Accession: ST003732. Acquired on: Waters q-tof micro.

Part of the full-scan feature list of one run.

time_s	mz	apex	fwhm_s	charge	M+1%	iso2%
310	617.516	1.6e3	3	1	57	-
310	387.288	1.4e3	2	-	-	-
310	617.548	1.6e3	4	-	-	-
310	775.543	9.6e3	3	1	40	-
310	634.541	7.2e3	3	-	-	-
310	762.530	2.4e3	3	-	-	-
310	816.570	2.3e3	2	-	-	-
310	361.270	2.2e3	2	-	-	-
310	788.543	2.1e3	3	-	-	-
310	756.556	1.9e3	2	-	-	-
310	697.368	1.8e3	3	-	-	-
310	666.512	1.5e3	4	-	-	-
310	692.557	1.4e3	3	-	-	-
310	565.521	1.4e3	3	-	-	-
311	745.569	5.4e3	2	-	-	-
311	819.579	2.7e3	3	-	-	-
311	390.277	4.0e3	4	-	-	-
311	681.483	1.5e3	4	-	-	-
311	719.573	1.4e3	3	-	-	-
312	850.571	3.9e3	3	1	50	-
312	561.524	1.1e4	4	1	46	16
312	820.620	7.2e3	3	1	52	-
312	462.298	6.4e3	3	1	26	-
312	436.283	2.4e3	3	-	-	-
312	823.651	2.4e3	2	-	-	-
312	816.625	2.2e3	2	-	-	-
312	902.590	1.8e3	2	-	-	-
312	591.534	9.0e3	3	1	44	-
312	285.243	4.1e3	3	-	-	-
312	523.472	3.5e3	2	1	32	-
312	776.622	2.1e3	3	-	-	-
312	842.598	2.0e3	2	-	-	-
312	364.262	8.0e3	4	1	17	-
312	563.463	2.7e3	3	1	47	-
312	808.577	2.0e3	3	-	-	-
312	698.506	1.4e3	3	-	-	-
313	339.291	9.8e3	4	1	23	5
313	740.495	2.8e3	3	1	32	-
313	746.503	2.7e3	3	-	-	-
313	862.611	1.9e3	3	-	-	-
313	819.589	1.8e3	1	-	-	-
313	832.621	1.4e3	2	1	63	-
313	761.610	1.1e4	3	-	-	-
313	852.648	1.0e4	4	1	54	20
313	750.541	5.4e3	5	1	44	-
313	745.555	4.3e3	1	-	-	-
313	836.546	1.9e3	1	-	-	-
313	311.259	1.2e4	3	1	23	-
313	549.489	1.0e4	3	1	40	9
313	575.506	7.6e3	3	1	38	-
313	846.601	5.8e3	2	1	47	-
313	567.497	2.2e3	2	-	-	-
313	313.274	1.2e4	4	1	21	-
313	584.526	1.1e4	2	1	43	9
313	610.542	1.1e4	3	-	-	-
313	721.506	2.3e3	2	1	51	-
313	612.553	2.2e3	3	-	-	-
313	874.637	1.9e3	3	-	-	-
313	102.128	1.7e3	5	-	-	-
313	876.598	1.5e3	2	-	-	-
313	665.461	1.4e3	7	-	-	-
314	605.456	7.4e3	2	1	50	18
314	785.583	7.5e3	4	-	-	-
314	631.470	7.0e3	2	1	41	20
314	524.539	6.2e3	2	1	39	-
314	775.632	4.5e3	1	-	-	-
314	593.513	2.6e3	2	1	52	-
314	338.342	2.0e3	8	-	-	-
314	806.587	1.6e3	3	-	-	-
314	854.643	1.6e3	2	-	-	-
314	706.556	3.6e3	2	-	-	-
314	792.542	2.5e3	2	-	-	-
314	848.647	9.6e3	2	1	47	17
314	802.569	3.4e3	3	1	51	78
314	757.587	2.8e3	3	-	-	-
314	708.511	2.6e3	5	-	-	-
314	812.534	2.2e3	6	1	38	-
314	149.024	2.7e3	7	-	-	-
314	842.611	2.2e3	1	-	-	-
315	848.655	8.3e3	2	1	54	19
315	736.611	4.6e3	4	-	-	-
315	825.656	3.6e3	4	-	-	-
315	892.669	2.3e3	8	-	-	-
315	872.679	1.9e3	2	-	-	-
315	886.626	3.4e3	3	1	64	25
315	904.605	3.2e3	3	1	56	-
315	793.583	3.0e3	2	-	-	-
315	705.561	1.1e4	7	-	-	-
315	776.557	5.2e3	2	1	42	-
315	731.571	2.6e3	5	-	-	-
315	808.610	2.1e3	2	-	-	-
315	847.660	1.8e3	1	-	-	-
315	820.592	9.5e3	3	-	-	-
315	846.669	4.3e3	3	-	-	-
315	801.631	3.3e3	1	-	-	-
315	841.575	2.0e3	5	-	-	-
315	895.570	1.7e3	2	-	-	-
315	879.589	4.8e3	3	1	39	-
315	853.585	2.6e3	3	-	-	-
315	834.629	1.5e3	2	-	-	-
316	788.533	3.2e3	2	1	57	-
316	824.598	2.2e3	2	-	-	-
316	613.558	1.9e3	2	1	44	-
316	678.543	5.3e3	2	1	26	-
316	821.582	3.0e3	1	-	-	-
316	793.633	2.0e3	2	-	-	-
316	823.632	8.8e3	3	1	66	-
316	724.525	1.4e3	2	-	-	-
316	785.658	4.3e3	2	1	66	-
316	834.541	2.8e3	2	1	32	-
316	854.659	1.4e3	1	-	-	-
317	840.566	3.2e3	5	-	-	-
317	812.086	1.4e3	2	-	-	-
317	799.593	9.4e3	2	-	-	-
317	789.528	2.1e3	2	-	-	-
317	916.677	1.6e3	4	1	92	-
317	789.929	1.4e3	3	-	-	-
317	733.567	4.0e3	2	-	-	-
317	811.109	1.4e3	1	-	-	-
317	804.590	4.9e3	2	-	-	-
317	563.537	1.4e3	3	1	54	-
318	554.553	5.1e3	3	1	42	-
318	759.575	3.7e3	3	-	-	-
318	788.458	1.8e3	3	-	-	-
318	820.659	1.4e3	2	-	-	-
318	800.559	6.6e3	6	-	-	-
318	781.587	2.3e3	2	-	-	-
318	337.275	2.4e3	3	-	-	-
318	763.045	1.1e4	1	1	10	-
318	636.556	4.4e3	2	-	-	-
318	805.590	2.4e3	3	-	-	-
318	763.111	1.9e3	1	-	-	-
318	1179.379	1.6e3	2	2	73	-
318	763.266	1.4e3	2	2	82	-
319	823.621	4.3e3	1	-	-	-
319	1191.394	3.6e3	4	2	131	-
319	1192.894	2.4e3	3	-	-	-
319	758.616	2.2e3	2	-	-	-
319	1178.388	2.1e3	3	2	146	-
319	184.074	1.2e4	5	-	-	-
319	758.575	6.7e3	2	-	-	-
319	773.617	3.8e3	4	-	-	-
319	890.672	3.2e3	1	-	-	-
319	679.429	1.6e3	3	1	69	-
319	793.652	1.5e3	2	-	-	-
319	787.625	3.2e3	2	-	-	-
319	339.290	2.8e3	5	-	-	-
319	575.521	1.4e3	2	-	-	-
319	812.674	9.2e3	3	1	27	-
319	773.573	3.5e3	3	-	-	-
319	789.443	2.6e3	5	-	-	-
320	789.290	9.7e3	2	1	25	-
320	629.551	7.7e3	3	1	50	15
320	1192.402	3.8e3	4	1	36	-
320	790.083	2.3e3	2	-	-	-
320	759.625	2.2e3	2	-	-	-
320	790.457	2.1e3	2	-	-	-
320	807.588	2.0e3	6	2	86	-
320	789.525	2.1e3	1	-	-	-
320	789.935	2.0e3	2	-	-	-
320	789.884	2.0e3	3	-	-	-
320	788.385	1.7e3	3	-	-	-
320	813.612	4.3e3	6	-	-	-
320	413.787	1.5e3	2	-	-	-
320	812.686	5.1e3	2	-	-	-
321	847.658	5.7e3	2	-	-	-
321	637.558	2.0e3	5	-	-	-
321	838.560	1.6e3	4	-	-	-
321	794.605	1.4e3	2	-	-	-
321	822.649	4.2e3	2	-	-	-
321	759.640	3.0e3	2	-	-	-
321	811.106	2.5e3	1	-	-	-
321	814.544	2.0e3	4	-	-	-
321	768.581	3.8e3	3	-	-	-
321	850.666	2.3e3	2	-	-	-
321	747.600	5.2e3	2	-	-	-
321	801.561	2.9e3	3	-	-	-
321	686.567	1.9e3	2	-	-	-
321	895.573	1.8e3	3	1	56	-
322	786.640	9.5e3	4	-	-	-
322	785.657	5.0e3	3	-	-	-
322	888.608	2.1e3	3	-	-	-
322	904.605	5.8e3	3	1	49	20
322	785.649	4.4e3	4	-	-	-
322	847.637	3.3e3	2	-	-	-
322	880.599	1.9e3	5	-	-	-
322	839.648	1.7e3	2	-	-	-
322	873.690	1.6e3	3	-	-	-
323	852.585	1.0e4	3	1	53	20
323	818.645	2.9e3	5	-	-	-
323	916.682	2.7e3	4	1	76	17
323	769.589	2.0e3	2	-	-	-
323	696.648	1.9e3	3	1	39	-
323	844.581	1.8e3	2	-	-	-
323	875.673	1.7e3	3	1	40	-
323	600.571	1.6e3	3	-	-	-
323	930.616	1.6e3	3	1	58	-
323	730.571	3.9e3	3	1	50	-
323	729.563	2.3e3	1	-	-	-
323	872.681	2.5e3	3	-	-	-
